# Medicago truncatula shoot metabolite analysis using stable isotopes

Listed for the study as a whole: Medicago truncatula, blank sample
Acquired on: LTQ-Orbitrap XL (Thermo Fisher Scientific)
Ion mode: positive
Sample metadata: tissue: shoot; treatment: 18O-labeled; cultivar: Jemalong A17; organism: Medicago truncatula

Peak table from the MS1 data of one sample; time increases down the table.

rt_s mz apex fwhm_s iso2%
563 125.986 3.4e5 19 -
565 171.992 1.1e5 133 -
569 130.098 4.8e5 10 -
569 144.541 3.1e5 17 -
575 150.078 4.0e5 8 -
575 112.087 1.7e5 24 -
579 195.088 4.9e5 35 -
581 146.092 4.3e5 6 -
581 436.343 3.0e5 129 -
581 145.050 2.4e5 28 -
581 254.160 1.4e5 23 28
583 189.124 2.3e5 11 -
585 195.088 4.9e5 14 -
585 130.965 1.1e5 51 -
586 158.116 1.9e5 10 -
586 153.128 1.3e5 274 -
588 335.095 1.5e5 7 -
590 286.150 6.6e5 5 -
590 269.123 5.0e5 5 -
590 104.053 5.0e5 5 -
590 102.055 3.9e5 60 -
590 291.105 3.7e5 9 -
590 330.140 2.9e5 7 -
590 356.119 2.6e5 7 -
590 291.130 2.5e5 7 -
590 303.203 1.8e5 7 -
590 188.092 1.7e5 7 -
590 107.070 1.7e5 7 -
590 343.198 1.5e5 14 -
590 177.040 1.3e5 7 -
591 308.091 6.4e5 5 -
591 238.075 6.4e5 7 -
591 237.097 6.2e5 7 -
591 310.096 5.3e5 5 -
591 321.116 5.2e5 7 -
591 664.117 4.6e5 7 -
591 299.134 4.4e5 7 -
591 137.081 2.7e5 7 -
591 135.065 2.5e5 7 -
591 282.155 2.1e5 13 12
591 101.060 2.0e5 9 -
591 275.053 1.4e5 7 -
591 344.134 1.4e5 5 -
591 219.087 1.3e5 7 -
591 224.095 1.1e5 5 -
591 346.121 1.1e5 5 -
591 176.056 1.0e5 17 -
593 124.039 3.4e5 7 -
593 312.130 1.5e5 9 -
595 332.123 6.4e5 17 -
595 439.179 4.6e5 21 13
595 436.171 3.6e5 15 -
595 501.150 2.5e5 23 11
595 247.058 1.9e5 25 -
595 233.088 1.6e5 25 -
595 470.109 1.4e5 9 -
595 333.125 1.4e5 21 -
595 229.078 1.1e5 21 -
597 282.120 1.4e5 8 -
599 145.050 4.6e5 22 -
599 283.114 4.2e5 10 8
599 288.069 2.4e5 10 -
599 266.087 1.7e5 8 -
601 193.035 3.5e5 10 -
601 224.065 3.4e5 10 -
601 324.089 3.4e5 12 -
601 220.042 3.3e5 12 -
601 423.112 2.7e5 12 13
601 254.160 2.4e5 25 6
601 439.077 2.2e5 12 11
601 647.172 2.2e5 13 20
601 230.990 2.0e5 12 -
601 428.137 1.9e5 13 -
601 316.055 1.5e5 8 -
601 229.021 1.4e5 8 -
601 227.132 1.3e5 43 -
601 420.103 1.3e5 10 -
601 322.107 1.3e5 30 12
601 175.024 1.2e5 12 -
601 631.104 1.1e5 10 -
601 145.513 1.1e5 12 -
603 153.547 4.8e5 42 -
603 388.136 2.1e5 41 -
605 144.542 4.4e5 19 -
605 346.125 1.8e5 10 -
605 371.316 1.2e5 1794 -
613 162.076 5.7e5 8 4
613 284.171 2.2e5 15 8
613 314.145 1.5e5 12 -
613 277.069 1.2e5 15 -
613 243.081 1.0e5 17 -
616 184.058 3.4e5 11 -
616 207.134 1.3e5 13 -
620 163.060 6.4e5 20 -
620 145.050 3.1e5 7 -
622 312.129 3.4e5 18 12
622 256.129 3.2e5 12 23
624 499.178 1.6e5 9 -
624 205.088 1.5e5 9 -
624 205.077 1.2e5 10 -
625 227.064 4.8e5 12 4
625 409.157 1.0e5 10 -
627 217.130 2.3e5 10 6
630 284.171 1.7e5 12 -
637 263.088 4.8e5 15 4
643 130.050 5.3e5 8 -
643 167.013 1.4e5 52 -
645 186.956 3.1e5 8 -
645 232.980 1.9e5 8 -
645 158.961 1.1e5 8 -
645 131.129 1.0e5 8 -
649 202.180 1.2e5 13 -
649 326.145 1.1e5 23 -
651 338.145 1.4e5 13 -
653 153.547 5.8e5 21 -
653 144.542 5.2e5 15 -
653 165.055 2.4e5 84 -
653 317.085 1.6e5 37 13
653 396.645 1.3e5 10 -
653 299.072 1.1e5 29 -
655 228.577 2.9e5 19 -
656 247.058 4.8e5 17 7
656 371.155 3.9e5 13 10
656 417.197 2.8e5 11 11
656 434.224 2.3e5 13 11
656 325.113 1.8e5 13 17
656 644.266 1.7e5 11 -
658 333.125 6.1e5 13 -
658 470.109 3.9e5 15 13
658 441.155 3.5e5 15 16
658 254.160 3.5e5 23 6
658 518.140 3.2e5 19 12
658 461.162 2.9e5 17 12
658 444.157 2.7e5 13 -
658 127.039 2.3e5 25 -
658 428.182 2.0e5 11 -
658 324.134 1.6e5 13 -
658 316.062 1.3e5 13 -
658 438.167 1.2e5 9 -
658 548.204 1.1e5 9 -
660 501.150 5.9e5 19 14
660 340.109 1.7e5 15 -
664 144.542 5.3e5 12 -
664 308.019 1.9e5 33 -
666 293.055 4.0e5 117 -
668 308.086 4.4e5 16 -
670 307.084 2.7e5 16 -
670 309.088 2.4e5 16 -
676 291.105 5.3e5 14 7
676 125.986 3.7e5 16 -
676 314.181 3.5e5 14 7
676 286.150 3.1e5 12 6
676 153.547 2.9e5 24 -
676 269.123 1.3e5 12 -
678 195.088 5.0e5 17 -
687 125.986 3.9e5 13 -
687 171.992 1.3e5 148 -
689 132.102 2.8e5 7 -
693 195.088 5.1e5 36 -
693 436.343 3.0e5 160 -
695 322.107 5.3e5 13 12
695 249.108 1.2e5 13 -
700 171.149 4.5e5 75 -
700 125.986 3.7e5 89 -
700 173.140 1.8e5 13 -
704 133.061 7.0e5 8 -
704 145.050 2.7e5 38 -
708 176.055 1.8e5 14 -
710 221.092 5.5e5 12 4
710 229.155 3.2e5 54 -
710 177.091 1.4e5 12 -
712 317.084 4.1e5 12 11
712 295.103 2.1e5 12 -
712 187.542 1.2e5 12 -
714 326.145 1.6e5 10 -
714 170.081 1.5e5 10 -
714 188.055 1.2e5 6 -
716 182.081 5.6e5 20 5
716 391.285 5.2e5 1765 -
716 245.077 3.5e5 10 8
716 166.072 3.5e5 8 -
716 190.071 3.2e5 12 -
716 113.035 3.0e5 8 -
716 426.197 2.4e5 10 9
716 132.104 2.2e5 16 17
716 132.098 1.5e5 10 -
718 502.250 4.6e5 8 -
718 393.137 3.8e5 8 -
718 205.055 1.1e5 8 -
720 162.047 1.6e5 10 -
722 162.090 5.4e5 12 -
722 184.072 1.7e5 12 -
724 160.085 2.0e5 10 -
724 273.095 2.0e5 10 -
724 266.096 1.8e5 10 -
724 268.139 1.5e5 12 -
724 296.170 1.4e5 10 -
724 767.246 1.1e5 8 -
726 269.161 2.8e5 10 -
728 133.061 7.0e5 12 -
728 217.071 1.8e5 14 10
732 311.097 4.8e5 23 11
732 193.132 1.5e5 10 -
732 175.026 1.1e5 23 -
732 210.037 1.1e5 14 -
732 356.155 1.1e5 17 -
734 293.087 4.3e5 23 7
734 188.055 4.1e5 12 10
734 332.134 2.8e5 12 -
738 346.125 1.2e5 9 -
738 349.044 1.2e5 21 8
738 324.143 1.1e5 9 -
740 133.061 6.9e5 21 -
741 316.095 4.5e5 9 -
741 627.175 3.3e5 9 97
741 492.172 1.3e5 11 11
741 388.182 1.2e5 9 10
743 165.055 2.0e5 11 -
749 297.058 2.5e5 12 -
749 217.071 2.2e5 14 9
749 320.134 1.2e5 10 -
749 348.165 1.2e5 10 -
751 132.104 2.2e5 8 -
751 132.100 2.0e5 8 -
751 392.288 1.3e5 643 -
751 132.097 1.1e5 10 -
753 241.155 5.4e5 48 2
753 195.088 5.3e5 29 -
753 442.192 3.1e5 12 10
755 176.092 2.2e5 10 -
759 121.065 3.7e5 6 -
761 138.091 6.9e5 9 3
761 186.956 3.1e5 17 -
761 232.980 2.9e5 16 -
761 158.961 1.3e5 9 -
763 356.155 4.5e5 7 -
763 175.026 3.3e5 9 -
763 638.215 3.2e5 7 -
763 643.170 3.1e5 7 -
763 349.044 2.7e5 9 -
763 349.053 2.5e5 7 -
763 330.071 2.0e5 7 -
763 659.135 1.7e5 7 -
763 195.539 1.7e5 9 -
763 448.182 1.7e5 7 -
763 231.050 1.5e5 7 -
763 262.038 1.4e5 7 -
763 355.062 1.2e5 9 -
764 184.031 1.7e5 9 -
766 664.230 2.3e5 28 -
766 166.072 1.2e5 8 -
768 241.096 1.1e5 10 -
770 305.087 2.5e5 8 -
770 145.050 2.1e5 36 -
770 327.069 1.3e5 8 -
774 666.246 3.0e5 10 18
774 388.182 2.9e5 8 12
774 649.219 2.4e5 10 23
774 166.555 2.2e5 14 -
774 393.137 1.7e5 8 -
774 671.201 1.4e5 8 19
774 371.155 1.1e5 8 -
776 133.061 6.9e5 31 -
776 641.191 6.5e5 8 25
776 195.088 4.5e5 14 -
776 217.107 3.9e5 8 -
776 298.186 3.1e5 12 16
776 340.073 1.3e5 8 -
778 171.149 4.0e5 16 -
778 344.098 1.1e5 6 -
778 203.139 1.1e5 10 -
780 324.100 2.9e5 8 -
780 269.102 2.2e5 8 -
782 152.057 1.4e5 11 -
782 190.071 1.2e5 12 -
782 175.108 1.1e5 10 -
786 171.149 4.4e5 32 -
786 258.145 2.8e5 8 -
786 194.118 1.1e5 16 -
788 468.154 3.1e5 8 -
788 284.134 1.7e5 12 -
788 286.138 1.5e5 8 -
790 170.092 4.1e5 8 -
790 268.139 3.3e5 25 15
790 273.095 3.0e5 28 -
790 277.103 1.1e5 25 -
792 296.171 1.7e5 27 18
792 261.145 1.5e5 8 -
794 240.134 2.5e5 9 -
796 160.108 4.8e5 9 -
796 241.096 2.6e5 10 -
796 239.091 2.2e5 10 -
796 237.087 1.3e5 10 -
798 203.139 2.0e5 9 -
798 314.183 1.4e5 13 -
799 177.091 1.8e5 8 -
801 189.124 1.3e5 10 -
803 282.155 6.7e5 14 14
803 402.197 2.8e5 8 8
803 287.110 2.6e5 16 -
803 272.124 2.6e5 16 -
803 798.289 2.2e5 12 23
803 781.262 2.0e5 14 27
803 803.244 1.5e5 10 22
803 366.170 1.5e5 10 23
803 196.155 1.5e5 12 -
803 229.107 1.3e5 14 -
804 328.083 2.1e5 9 -
804 144.048 1.8e5 9 -
804 307.122 1.5e5 9 -
804 410.108 1.2e5 12 -
806 306.107 2.0e5 13 -
808 320.109 3.7e5 13 4
808 352.138 1.6e5 9 -
808 181.073 1.1e5 11 -
810 254.161 1.3e5 8 -
810 194.118 1.1e5 19 -
812 298.150 1.4e5 8 -
812 184.003 1.1e5 48 -
814 322.129 1.4e5 8 -
816 133.061 6.4e5 23 -
816 470.031 1.3e5 12 -
818 151.549 4.8e5 6 -
818 284.171 4.1e5 10 10
818 310.186 3.2e5 8 12
818 312.202 2.8e5 8 9
818 105.091 1.5e5 10 -
818 264.104 1.4e5 10 -
820 375.160 1.9e5 7 -
820 324.061 1.1e5 18 -
820 271.153 1.0e5 7 -
822 151.549 7.0e5 9 -
822 307.070 4.2e5 13 6
822 354.149 4.0e5 9 -
822 285.083 3.9e5 9 -
822 498.140 2.8e5 9 13
822 469.187 2.4e5 9 -
822 243.093 2.4e5 9 -
822 489.193 2.0e5 9 -
822 313.087 1.1e5 13 -
822 486.215 1.1e5 7 -
823 160.555 6.8e5 13 -
823 467.211 6.7e5 9 13
823 172.063 4.8e5 13 -
823 529.181 4.4e5 9 11
823 145.050 3.5e5 9 5
823 546.171 2.2e5 9 -
823 267.082 1.3e5 13 -
823 322.035 1.2e5 13 -
823 361.133 1.2e5 7 -
823 250.077 1.1e5 9 -
825 301.111 1.2e5 18 -
827 364.123 2.9e5 10 -
827 299.106 1.3e5 12 -
827 180.088 1.3e5 6 -
829 462.168 2.5e5 12 12
829 190.071 1.5e5 10 -
829 460.164 1.1e5 12 -
833 305.121 6.4e5 11 -
833 438.143 5.7e5 8 -
833 300.166 2.7e5 11 -
836 153.041 5.6e5 11 5
836 300.108 4.3e5 15 -
836 269.088 4.2e5 11 -
836 158.081 3.4e5 8 -
836 320.134 2.6e5 8 -
836 383.131 2.6e5 11 -
836 342.116 2.3e5 8 -
836 372.129 1.7e5 8 -
836 291.070 1.7e5 13 -
836 100.112 1.5e5 11 -
836 138.055 1.4e5 17 -
838 211.072 2.0e5 13 -
838 232.980 1.5e5 26 -
840 133.061 6.1e5 17 -
840 253.128 5.8e5 13 7
840 275.110 4.7e5 20 5
840 298.186 4.4e5 17 5
840 270.155 3.1e5 20 -
840 217.155 1.3e5 11 -
842 267.144 1.5e5 11 -
842 222.080 1.1e5 9 -
844 286.140 2.9e5 15 -
844 261.090 1.5e5 11 -
844 140.034 1.1e5 9 -
846 263.095 2.0e5 11 -
846 328.160 1.5e5 11 -
849 308.134 4.0e5 11 5
849 313.090 1.9e5 11 -
851 369.139 1.9e5 11 14
851 386.166 1.5e5 13 -
851 391.121 1.2e5 11 -
853 133.061 5.7e5 23 -
853 120.021 1.1e5 13 -
853 202.986 1.1e5 13 -
855 321.141 5.7e5 11 6
855 299.159 3.8e5 9 -
855 344.217 1.9e5 11 -
855 317.084 1.8e5 10 11
855 319.137 1.3e5 9 -
